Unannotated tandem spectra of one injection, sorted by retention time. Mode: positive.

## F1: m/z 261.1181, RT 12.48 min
105.033 <69.6>, 143.098 <56.6>, 163.076 <100.0>, 168.980 <54.4>, 220.880 <52.2>, 222.902 <67.4>, 234.963 <58.7>, 247.885 <76.1>, 252.925 <63.1>, 254.062 <91.3>, 256.944 <50.0>

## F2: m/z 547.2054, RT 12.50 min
115.962 <7.6>, 149.060 <4.6>, 157.854 <3.0>, 233.095 <6.5>, 234.083 <3.3>, 337.104 <100.0>, 338.112 <27.9>, 338.904 <4.0>, 339.109 <5.7>, 350.956 <4.3>, 365.200 <3.5>, 383.949 <3.8>, 384.978 <4.4>, 412.886 <3.5>, 431.947 <4.4>, 437.802 <5.9>, 438.839 <4.6>, 451.042 <6.3>, 452.057 <7.8>, 464.396 <4.0>, 483.117 <4.4>, 490.787 <3.2>, 491.763 <4.7>, 496.495 <4.3>, 509.908 <4.9>, 515.282 <12.2>, 526.521 <5.2>, 527.000 <8.7>, 527.492 <6.3>

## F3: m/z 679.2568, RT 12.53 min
105.038 <3.4>, 106.036 <3.4>, 149.057 <3.4>, 164.079 <3.4>, 265.013 <5.3>, 318.865 <4.4>, 337.104 <35.3>, 338.115 <15.1>, 365.137 <100.0>, 365.906 <4.4>, 366.006 <3.2>, 366.137 <44.8>, 428.247 <3.2>, 464.917 <3.4>, 528.139 <3.5>, 544.311 <4.1>, 550.290 <4.6>, 552.832 <3.5>, 557.929 <4.3>, 573.593 <3.7>, 577.926 <3.1>, 589.824 <3.8>, 631.573 <3.4>

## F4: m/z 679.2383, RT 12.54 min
149.060 <5.6>, 164.090 <3.4>, 337.105 <52.6>, 338.108 <8.7>, 365.136 <100.0>, 366.140 <16.1>, 367.144 <3.1>, 469.080 <3.1>, 620.752 <3.8>, 670.002 <3.6>

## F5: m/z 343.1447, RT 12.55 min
105.033 <30.6>, 163.074 <100.0>, 164.080 <13.5>, 258.066 <4.3>

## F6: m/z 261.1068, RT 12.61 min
105.006 <6.0>, 123.880 <8.1>, 139.041 <4.4>, 175.964 <6.9>, 225.147 <3.4>, 233.965 <4.2>, 249.032 <5.0>, 261.109 <100.0>

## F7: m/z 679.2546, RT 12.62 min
105.035 <6.4>, 283.022 <5.9>, 300.798 <5.3>, 337.053 <3.7>, 337.106 <27.9>, 338.109 <11.6>, 339.102 <3.7>, 365.136 <100.0>, 366.142 <26.3>, 415.803 <4.1>, 429.001 <3.3>, 529.983 <4.2>, 540.760 <4.4>, 548.759 <3.1>, 549.002 <3.1>, 594.651 <3.5>, 621.965 <3.7>, 627.761 <5.0>, 628.846 <3.1>, 638.036 <3.1>, 673.510 <4.9>

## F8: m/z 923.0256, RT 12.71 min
229.925 <3.3>, 230.922 <3.9>, 238.953 <3.8>, 246.923 <3.0>, 247.932 <19.2>, 248.913 <6.6>, 249.923 <2.8>, 250.914 <9.4>, 259.929 <3.5>, 266.931 <2.7>, 299.925 <6.8>, 319.935 <3.0>, 320.915 <3.1>, 321.926 <4.9>, 337.109 <2.6>, 339.940 <6.1>, 341.939 <3.2>, 411.934 <4.5>, 431.945 <4.7>, 433.946 <7.7>, 451.957 <3.2>, 453.943 <5.1>, 454.932 <2.6>, 543.965 <3.6>, 563.966 <5.2>, 565.960 <22.5>, 566.954 <3.0>, 657.975 <5.0>, 675.976 <6.5>, 677.978 <34.9>, 678.960 <7.0>, 769.987 <2.6>, 789.906 <3.7>, 789.989 <49.0>, 790.997 <5.7>, 923.013 <100.0>

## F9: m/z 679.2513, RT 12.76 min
149.061 <3.3>, 163.076 <3.3>, 305.058 <3.9>, 316.139 <3.4>, 336.973 <3.0>, 337.106 <47.4>, 338.111 <12.0>, 339.111 <4.0>, 365.136 <100.0>, 365.200 <3.0>, 366.138 <18.3>, 367.150 <3.0>, 430.787 <3.1>, 456.433 <3.4>, 528.702 <3.1>, 573.006 <3.6>

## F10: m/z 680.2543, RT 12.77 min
337.104 <44.7>, 338.109 <4.1>, 365.136 <100.0>, 366.137 <14.0>

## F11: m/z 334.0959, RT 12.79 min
105.034 <9.0>, 149.034 <3.4>, 149.058 <100.0>, 150.063 <12.8>, 151.098 <3.1>, 334.101 <7.8>

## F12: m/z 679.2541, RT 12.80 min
337.103 <33.8>, 338.110 <11.9>, 365.135 <100.0>, 366.135 <10.4>, 479.711 <3.1>

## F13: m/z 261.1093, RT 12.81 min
95.054 <7.2>, 170.940 <5.4>, 174.899 <4.9>, 184.895 <7.7>, 214.931 <11.2>, 225.083 <4.9>, 228.977 <10.0>, 249.005 <8.0>, 256.957 <6.3>, 261.108 <100.0>

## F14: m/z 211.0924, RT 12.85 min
85.066 <6.5>, 105.034 <75.4>, 106.037 <4.3>, 124.121 <10.1>, 131.006 <5.5>, 133.102 <7.5>, 149.034 <4.6>, 149.059 <100.0>, 150.058 <4.8>, 151.109 <6.7>, 170.913 <9.6>, 181.035 <6.3>, 181.954 <6.5>, 185.920 <5.8>, 188.927 <5.1>, 191.986 <5.3>, 193.921 <3.9>, 194.994 <4.6>, 197.016 <10.6>, 203.097 <4.1>

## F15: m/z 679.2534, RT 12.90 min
165.084 <4.0>, 243.101 <6.3>, 275.942 <3.1>, 314.867 <3.1>, 337.105 <76.8>, 338.113 <6.2>, 364.152 <3.0>, 365.088 <11.0>, 365.134 <100.0>, 366.143 <27.8>, 367.144 <12.2>, 522.879 <3.0>, 547.253 <3.4>, 573.207 <3.7>, 578.191 <3.1>, 592.847 <3.3>, 593.972 <3.3>, 596.725 <5.4>, 607.643 <3.3>, 613.693 <4.9>, 620.930 <3.7>, 637.537 <3.0>, 652.539 <4.9>, 657.743 <3.0>, 659.554 <3.7>

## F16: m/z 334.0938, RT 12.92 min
105.033 <3.6>, 149.060 <100.0>, 150.063 <12.7>, 151.063 <4.3>

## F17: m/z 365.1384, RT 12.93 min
105.045 <1.6>, 119.875 <2.1>, 163.075 <1.8>, 186.049 <1.9>, 193.979 <2.4>, 233.077 <1.5>, 243.111 <2.3>, 261.063 <1.9>, 265.889 <1.9>, 276.834 <1.7>, 282.918 <3.1>, 283.930 <2.4>, 305.022 <2.6>, 310.240 <1.8>, 314.883 <1.9>, 315.874 <1.5>, 347.995 <1.7>, 356.753 <2.2>, 363.248 <1.5>, 365.137 <100.0>

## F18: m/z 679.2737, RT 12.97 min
105.017 <3.3>, 105.034 <5.1>, 112.102 <3.3>, 337.104 <55.3>, 338.110 <20.5>, 365.026 <3.3>, 365.136 <100.0>, 366.142 <19.4>, 367.156 <6.8>, 425.927 <3.4>, 569.114 <3.3>, 600.944 <3.7>

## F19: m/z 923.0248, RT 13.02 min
155.984 <11.2>, 185.947 <7.2>, 212.913 <5.1>, 229.921 <7.9>, 236.974 <5.6>, 245.939 <10.9>, 246.923 <12.4>, 247.931 <29.9>, 248.916 <7.3>, 250.910 <15.2>, 265.943 <5.7>, 268.935 <5.6>, 299.928 <13.8>, 319.932 <21.1>, 320.749 <4.9>, 321.927 <24.3>, 339.935 <15.4>, 342.917 <6.7>, 431.942 <7.1>, 433.941 <18.2>, 434.956 <5.5>, 451.955 <9.9>, 453.950 <19.6>, 454.926 <6.7>, 501.009 <7.0>, 543.959 <8.7>, 545.953 <12.4>, 563.964 <12.7>, 565.966 <40.6>, 566.954 <9.6>, 657.967 <8.7>, 677.977 <70.8>, 678.968 <21.9>, 789.988 <100.0>, 790.991 <21.3>, 809.001 <5.2>

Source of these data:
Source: Homo sapiens
Instrument: maXis
Material: feces
Study: Danone fermentation study
